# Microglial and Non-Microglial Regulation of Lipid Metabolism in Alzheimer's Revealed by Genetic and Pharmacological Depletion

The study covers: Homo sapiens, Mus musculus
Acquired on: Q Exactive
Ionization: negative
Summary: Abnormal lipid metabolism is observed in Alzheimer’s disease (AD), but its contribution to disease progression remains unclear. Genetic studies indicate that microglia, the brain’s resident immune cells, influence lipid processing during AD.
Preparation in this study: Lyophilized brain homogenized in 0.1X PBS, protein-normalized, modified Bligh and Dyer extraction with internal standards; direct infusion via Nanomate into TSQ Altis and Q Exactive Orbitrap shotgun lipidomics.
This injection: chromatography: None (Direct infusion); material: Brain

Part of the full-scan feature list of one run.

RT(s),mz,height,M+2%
214,868.559,1.1e5,28
214,742.536,1.1e5,-
214,838.556,1.1e5,16
214,810.522,1.1e5,30
214,716.520,1.0e5,13
214,848.493,1.0e5,27
214,857.514,1.0e5,18
214,892.483,9.9e4,25
214,886.841,9.8e4,-
214,806.588,9.5e4,27
214,766.514,9.0e4,-
214,806.542,9.0e4,-
214,986.913,8.9e4,-
214,778.557,8.7e4,26
214,778.571,8.5e4,27
214,832.604,8.2e4,-
214,904.614,8.2e4,-
214,954.924,8.0e4,-
214,920.843,7.8e4,-
214,762.562,7.5e4,29
214,818.625,7.4e4,26
214,854.931,7.4e4,-
214,681.471,7.3e4,-
214,682.588,7.3e4,31
214,738.504,7.1e4,30
214,824.495,6.8e4,-
214,524.276,6.8e4,-
214,628.541,6.6e4,22
214,820.930,6.6e4,-
214,777.562,6.4e4,-
214,736.391,6.0e4,30
214,760.511,5.9e4,-
214,657.520,5.9e4,-
214,798.481,5.5e4,-
214,818.485,5.4e4,28
214,754.938,5.3e4,-
214,654.945,5.2e4,-
214,763.549,5.1e4,-
214,631.505,5.1e4,37
214,629.489,5.0e4,-
